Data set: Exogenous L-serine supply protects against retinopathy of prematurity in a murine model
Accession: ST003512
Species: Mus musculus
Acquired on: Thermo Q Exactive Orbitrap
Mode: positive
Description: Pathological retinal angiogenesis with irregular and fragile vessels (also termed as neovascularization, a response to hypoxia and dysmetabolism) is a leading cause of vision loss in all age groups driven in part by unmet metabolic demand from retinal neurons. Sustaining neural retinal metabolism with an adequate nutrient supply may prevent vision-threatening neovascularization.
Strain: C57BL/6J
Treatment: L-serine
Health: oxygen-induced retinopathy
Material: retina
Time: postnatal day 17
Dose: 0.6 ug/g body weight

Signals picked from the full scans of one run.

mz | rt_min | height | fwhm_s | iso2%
69.919 | 12.00 | 1.1e5 | 21 | -
67.159 | 12.00 | 1.1e5 | 16 | -
827.617 | 12.00 | 1.0e5 | 8 | -
68.386 | 12.00 | 8.6e4 | 9 | -
83.371 | 12.00 | 8.1e4 | 6 | -
91.687 | 12.00 | 7.8e4 | 9 | -
84.675 | 12.03 | 2.2e5 | 17 | -
67.311 | 12.03 | 1.1e5 | 17 | -
92.659 | 12.03 | 1.1e5 | 17 | -
86.159 | 12.03 | 1.0e5 | 8 | -
67.922 | 12.03 | 6.8e4 | 19 | -
90.967 | 12.03 | 6.8e4 | 11 | -
95.930 | 12.03 | 6.3e4 | 14 | -
78.358 | 12.05 | 2.2e5 | 10 | -
100.646 | 12.05 | 2.1e5 | 17 | -
264.142 | 12.05 | 1.7e5 | 11 | -
133.995 | 12.05 | 1.7e5 | 19 | -
629.040 | 12.05 | 1.5e5 | 17 | -
462.154 | 12.05 | 1.3e5 | 19 | -
519.228 | 12.05 | 1.2e5 | 9 | -
89.786 | 12.05 | 1.1e5 | 12 | -
353.837 | 12.05 | 1.1e5 | 18 | -
78.327 | 12.05 | 1.0e5 | 22 | -
84.674 | 12.05 | 9.7e4 | 23 | -
82.954 | 12.05 | 9.2e4 | 15 | -
93.897 | 12.05 | 8.5e4 | 16 | -
88.399 | 12.05 | 8.4e4 | 36 | -
77.432 | 12.05 | 7.3e4 | 23 | -
90.040 | 12.08 | 2.6e5 | 12 | -
88.458 | 12.08 | 2.1e5 | 21 | -
69.893 | 12.08 | 2.0e5 | 8 | -
78.357 | 12.08 | 1.8e5 | 17 | -
115.537 | 12.08 | 1.6e5 | 16 | -
187.151 | 12.08 | 1.5e5 | 10 | -
279.574 | 12.08 | 1.3e5 | 17 | -
69.867 | 12.08 | 1.2e5 | 16 | -
226.453 | 12.08 | 1.2e5 | 17 | -
684.004 | 12.08 | 1.2e5 | 7 | -
90.492 | 12.08 | 1.1e5 | 14 | -
87.718 | 12.08 | 1.0e5 | 19 | -
